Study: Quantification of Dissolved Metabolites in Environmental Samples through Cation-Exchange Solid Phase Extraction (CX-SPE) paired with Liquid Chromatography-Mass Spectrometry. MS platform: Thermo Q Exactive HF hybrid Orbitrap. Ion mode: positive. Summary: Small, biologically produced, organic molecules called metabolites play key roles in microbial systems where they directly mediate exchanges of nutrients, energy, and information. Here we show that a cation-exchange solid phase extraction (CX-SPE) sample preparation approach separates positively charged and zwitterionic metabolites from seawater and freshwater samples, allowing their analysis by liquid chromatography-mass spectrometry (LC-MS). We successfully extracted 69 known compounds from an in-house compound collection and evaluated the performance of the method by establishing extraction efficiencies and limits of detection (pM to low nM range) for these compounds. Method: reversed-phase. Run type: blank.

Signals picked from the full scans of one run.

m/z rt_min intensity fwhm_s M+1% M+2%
432.239 17.09 1.2e5 206 28 -
233.111 17.09 9.8e4 223 - -
284.041 17.09 9.5e4 277 - -
260.149 17.25 3.6e5 247 - -
228.084 17.51 1.5e5 169 - -
282.131 17.78 5.1e5 145 - -
395.241 17.78 8.8e4 81 - -
250.178 17.80 1.2e5 129 - -
392.134 17.80 8.3e4 146 - -
397.090 17.85 9.4e4 76 - -
241.173 17.85 9.4e4 185 - -
94.066 17.87 4.1e5 181 - -
226.200 17.90 3.6e5 181 - -
200.147 17.93 1.5e5 169 - -
437.215 17.94 8.3e4 73 - -
108.081 17.95 2.1e5 191 - -
122.097 17.95 3.7e5 208 - -
182.165 17.97 5.7e5 1 - -
206.140 17.97 5.1e5 1 - -
169.108 17.97 4.7e5 1 - -
168.150 17.97 4.7e5 1 - -
123.092 17.97 4.6e5 2 - -
114.092 17.97 4.5e5 2 - -
222.171 17.97 4.5e5 1 - -
169.145 17.97 4.4e5 1 - -
137.107 17.97 4.4e5 2 - -
220.156 17.97 4.2e5 1 - -
207.160 17.97 4.2e5 1 - -
195.160 17.97 3.9e5 1 - -
183.160 17.97 3.6e5 1 - -
208.156 17.97 3.6e5 1 - -
183.124 17.97 3.4e5 1 - -
178.134 17.97 3.4e5 1 - -
127.123 17.97 3.1e5 1 - -
221.176 17.97 3.1e5 1 - -
196.156 17.97 3.0e5 1 - -
142.134 17.97 3.0e5 1 - -
234.171 17.97 3.0e5 1 - -
182.129 17.97 2.9e5 1 - -
197.140 17.97 2.9e5 1 - -
156.113 17.97 2.8e5 1 - -
209.176 17.97 2.7e5 1 - -
236.187 17.97 2.7e5 1 - -
223.192 17.97 2.7e5 1 - -
110.522 17.97 2.6e5 1 - -
218.140 17.97 2.5e5 1 - -
235.166 17.97 2.4e5 1 - -
261.182 17.97 2.4e5 1 - -
156.150 17.97 2.4e5 1 - -
247.167 17.97 2.4e5 2 - -
210.135 17.97 2.4e5 1 - -
219.160 17.97 2.3e5 1 - -
222.135 17.97 2.3e5 1 - -
232.156 17.97 2.2e5 1 - -
170.129 17.97 2.2e5 1 - -
221.151 17.97 2.2e5 1 - -
117.102 17.97 2.1e5 1 - -
199.155 17.97 1.9e5 1 - -
209.140 17.97 1.9e5 1 - -
130.134 17.97 1.9e5 1 - -
210.171 17.97 1.8e5 1 - -
141.139 17.97 1.8e5 1 - -
224.114 17.97 1.7e5 2 - -
246.171 17.97 1.7e5 1 - -
176.118 17.97 1.6e5 2 - -
141.077 17.97 1.6e5 1 - -
258.147 17.97 1.5e5 2 - -
135.092 17.97 1.5e5 3 - -
250.203 17.97 1.5e5 1 - -
172.108 17.97 1.4e5 1 - -
198.160 17.97 1.4e5 1 - -
233.114 17.97 1.4e5 1 - -
114.111 17.97 1.4e5 1 - -
192.149 17.97 1.3e5 1 - -
275.198 17.97 1.3e5 1 - -
170.165 17.97 1.2e5 1 - -
272.162 17.97 1.2e5 1 - -
261.146 17.97 1.2e5 1 - -
250.166 17.97 1.2e5 1 - -
288.193 17.97 1.2e5 2 - -
277.214 17.97 1.1e5 1 - -
133.063 17.98 3.8e5 2 - -
197.176 17.98 2.0e5 1 - -
249.182 17.98 1.9e5 1 - -
171.160 17.98 1.6e5 2 - -
247.130 17.98 1.4e5 2 - -
234.135 17.98 1.3e5 2 - -
245.114 17.98 1.3e5 1 - -
